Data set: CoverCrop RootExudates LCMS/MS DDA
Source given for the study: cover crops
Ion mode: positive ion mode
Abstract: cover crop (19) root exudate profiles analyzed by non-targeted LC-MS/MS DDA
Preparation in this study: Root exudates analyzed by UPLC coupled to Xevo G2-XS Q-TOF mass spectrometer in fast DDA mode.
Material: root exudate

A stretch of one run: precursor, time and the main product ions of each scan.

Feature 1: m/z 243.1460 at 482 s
strong (>30%): 95.0854 109.0994 123.1195 217.0975
medium (5-30%): 79.0621 81.0691 105.0314 115.0645 123.1107 127.0727 137.1313 149.1246 160.9980 167.0874 179.0752 183.1115 186.0872 201.1123 216.0865 217.0810 226.1655 228.0826

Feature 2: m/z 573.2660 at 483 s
strong (>30%): 160.0757 236.1315
medium (5-30%): 117.0583 145.0527 161.0796 237.1355 267.1472
weak (<5%): 128.0511 267.1602 268.1481

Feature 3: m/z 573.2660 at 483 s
strong (>30%): 160.0750
medium (5-30%): 145.0521 161.0804 236.1321 236.1411 267.1485
weak (<5%): 117.0604 235.1209 237.1382

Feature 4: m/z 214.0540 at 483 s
strong (>30%): 171.1079
medium (5-30%): 72.0844 84.9552 93.0742 95.0863 131.0845 131.0943 132.9401 133.1096 141.0724 143.0750 143.0868 150.0461 159.0423 167.0908 169.0772 170.0974 171.1177 185.1327 188.0467 198.1059 199.0913

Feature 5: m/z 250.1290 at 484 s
strong (>30%): 208.1119 221.1197
medium (5-30%): 220.1134 222.1256 235.1362 236.1393 236.1510
weak (<5%): 95.0920 107.0870 129.0521 135.0753 177.0761 207.0902 207.1034 209.1224 219.1007 220.1045 248.1055

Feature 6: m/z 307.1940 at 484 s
strong (>30%): 249.1845 267.1750
medium (5-30%): 95.0847 105.0746 127.1356 130.0969 159.1246 175.0801 177.0560 177.1340 184.8917 188.1250 213.1386 222.1240 248.0934 250.1822 250.2029 252.1770 263.0270 266.1846 271.1551 289.1369

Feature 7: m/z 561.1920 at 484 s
strong (>30%): 242.0656
medium (5-30%): 135.0862 151.1566 155.1109 160.0778 160.0897 181.0486 198.0498 219.0807 232.9987 242.0771 243.0740 275.1580 323.1608 349.1791 350.0561 371.1228 448.1662 454.5349 477.1876 483.1201 499.1776

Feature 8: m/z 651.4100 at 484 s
strong (>30%): 160.0739 651.4081
medium (5-30%): 145.0794 161.0807 161.1348 166.0974 305.1321 428.2214 454.4009 483.7210 526.2882 537.7764 590.1979 630.5718
weak (<5%): 259.1223 317.0880 353.2012 383.6730 535.3791 546.3051 573.7692 621.1576

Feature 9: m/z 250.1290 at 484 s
strong (>30%): 208.1104 221.1208 235.1364
medium (5-30%): 107.0860 163.0610 191.1165 208.1211 209.1165 220.1069 220.1199 222.1267 222.1399 234.1295 235.1490 236.1478
weak (<5%): 81.0740 119.0847 120.0488 121.1070 130.0665 152.1111 207.1104

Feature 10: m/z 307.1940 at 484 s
strong (>30%): 249.1818 267.1854
medium (5-30%): 91.0567 104.9902 111.0273 119.0899 126.0907 133.1050 149.1343 170.1203 179.0780 181.0848 183.0826 195.0606 236.1284 240.1849 243.0992 247.0894 249.1500 250.1822 275.1226 293.2179

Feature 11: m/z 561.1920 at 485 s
strong (>30%): 150.8045 163.1400 223.1037 242.0661 289.1525 311.1260 471.2956 499.1559 502.2845 530.2134 533.2504
medium (5-30%): 133.0869 171.1009 179.0911 187.1000 195.0987 242.0810 287.1500 371.1011 459.2398 499.1856 531.2078

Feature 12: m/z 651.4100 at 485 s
strong (>30%): 128.0601 160.0722 160.0843 177.1184 225.1424 317.0851 338.9697 386.1687 413.1177 426.1389 508.8171 518.9891 548.3497 562.2603 565.3184 574.3647 580.3497 592.2235 605.3191 611.1983 634.2045 643.8555

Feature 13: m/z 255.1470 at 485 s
strong (>30%): 93.0733 107.0846 123.1190 135.1181 137.1253 149.1313 195.0352 198.1214 200.1214 241.0911
medium (5-30%): 95.0842 105.0668 107.0929 109.1004 120.0349 121.1064 148.0514 164.0612 200.1052 205.1265 205.1947 241.1033

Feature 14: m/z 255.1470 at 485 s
strong (>30%): 95.0864 95.0932 121.1005 123.1239 135.1161 149.1322 164.0536 195.0363 198.1266 199.1123 199.1340 200.1077 226.1609 228.0808 238.1613
medium (5-30%): 81.0695 109.1000 171.0397 205.1924 222.1338 227.1704 229.0871

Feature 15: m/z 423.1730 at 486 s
strong (>30%): 119.0872 130.0515 145.1067 163.1611 184.0881 191.0663 196.1732 197.0659 217.1888 236.1187 237.1234 254.0788 259.0506 261.1107 278.1291 298.2556 326.2927 337.1545 382.2231 392.1144 393.2211 406.2313

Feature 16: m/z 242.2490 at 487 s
strong (>30%): 95.0891 186.0879 200.1062 212.1084 214.1253 216.0859
medium (5-30%): 81.0736 93.0721 144.0784 167.0737 168.0779 175.0690 185.1242 187.1008 187.1191 199.1044 200.1168 201.1126 209.1169 214.0699 226.1199 227.1327

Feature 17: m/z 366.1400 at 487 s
strong (>30%): 136.0503 241.0826
medium (5-30%): 95.0530 108.0567 119.0880 125.0587 160.0709 165.0550 165.1338 166.0560 184.1708 206.0981 208.1066 213.1581 225.1155 251.1950 262.1666 265.1783 266.1139 277.0777 320.2624 349.2112

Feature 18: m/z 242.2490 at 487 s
strong (>30%): 200.1065 212.1102 214.1227
medium (5-30%): 81.0696 81.0800 95.0831 109.1003 123.1178 137.1340 168.0852 172.1184 180.0761 181.0881 182.1003 184.1163 186.0902 187.0971 198.0914 199.0949 200.1219 215.1300 226.1252

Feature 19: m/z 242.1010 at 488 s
strong (>30%): 200.1085 214.1213
medium (5-30%): 109.0987 123.1175 154.0673 168.0767 181.0915 186.0944 198.0876 199.0958 201.1105 212.0978 212.1096 212.1231 213.1160 215.1274 216.0821 226.1200 226.1333 227.1336 228.1312 242.0977

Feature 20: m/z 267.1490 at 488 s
strong (>30%): 95.0880 107.0868 109.0986 119.0903 210.1221 210.1389 217.1958 222.1358 224.1399
medium (5-30%): 78.0470 105.0690 109.1047 115.0594 121.0998 123.1208 135.1181 147.0851 171.1147 184.1154 212.1388 224.1473 239.1660

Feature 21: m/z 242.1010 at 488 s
strong (>30%): 200.1073 214.1252
medium (5-30%): 81.0703 123.1181 172.0808 181.0927 186.0952 198.0945 199.1003 201.1177 212.1148 215.1286 227.1266 227.1367
weak (<5%): 105.0348 144.0839 168.0835 175.1096 186.0880 213.1017 226.1170 228.1416

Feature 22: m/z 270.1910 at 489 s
strong (>30%): 185.1238
medium (5-30%): 104.0543 170.0953 171.0983 184.1152 196.1118 198.1243 198.1343 199.1324 199.1423 200.1416 201.1481 213.1606 222.1373 227.1669 237.1637 241.1895 242.0888 243.0858 243.1240 252.1759 270.1921

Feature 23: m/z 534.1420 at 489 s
strong (>30%): 472.1280
medium (5-30%): 412.1068 413.1129 414.1199 440.1049 441.1076 442.1067 442.1255 473.1318
weak (<5%): 247.1248 294.0747 322.0705 326.0751 348.2097 356.0858 375.1168 376.1206 398.1149 413.1335 444.1332 473.1613 516.2008

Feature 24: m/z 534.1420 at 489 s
strong (>30%): 441.1112 472.1294 473.1353
medium (5-30%): 375.1183 412.0991 412.1185 413.1152 440.1014 442.1158
weak (<5%): 270.0886 283.0678 284.0647 294.0839 351.2249 375.1050 397.0918 397.1102 399.1175 402.2352 414.1230 444.1246 445.1559

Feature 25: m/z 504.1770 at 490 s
strong (>30%): 198.0587 198.0684
medium (5-30%): 160.0843 183.0768 199.0695 226.1037 270.1224 298.1195 299.1231 474.2007
weak (<5%): 117.0610 184.0817 199.1992 220.1759 227.1021 260.0909 265.1464 311.1245 342.1527 391.2433 444.1014 486.2839

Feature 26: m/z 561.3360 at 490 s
strong (>30%): 149.0186 149.0269 157.1030 196.1053 251.0526 259.2859 262.1241 265.1048 273.1219 286.1777 290.0748 317.1721 363.1697 463.1714 470.2217 501.1268 501.2720 521.0813 522.7783 530.1583 543.3016 553.2640

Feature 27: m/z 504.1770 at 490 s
strong (>30%): 198.0598 298.1175
medium (5-30%): 183.0781 184.0842 198.0729 199.0707 270.1264
weak (<5%): 155.0775 183.0914 299.1193 299.1306 358.1497 413.2061 419.2831 486.2513

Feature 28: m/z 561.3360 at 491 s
strong (>30%): 561.3400
medium (5-30%): 121.1057 130.0434 160.0832 161.0899 182.0604 183.0828 233.0771 252.2051 261.1029 266.2209 271.1166 297.1199 307.2187 351.2083 351.2192 400.2228 414.0713 445.2233 472.7606 526.2503 532.1575

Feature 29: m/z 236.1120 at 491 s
strong (>30%): 221.1218
medium (5-30%): 67.0586 95.0884 107.0841 146.0687 207.1032 208.1141 208.1227 209.1152 220.1087 220.1227 222.1158
weak (<5%): 84.0412 110.0981 112.0746 135.0951 149.0966 162.1031 205.0894 206.0999 222.1287 234.1309

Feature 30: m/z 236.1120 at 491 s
strong (>30%): 208.1122 221.1202
medium (5-30%): 79.0508 81.0666 95.0836 102.0252 109.0926 119.0826 121.0969 124.1244 130.0733 135.1181 141.0261 145.1041 163.1517 179.0062 199.0066 207.1113 220.1039 221.1345 222.1178 222.1319
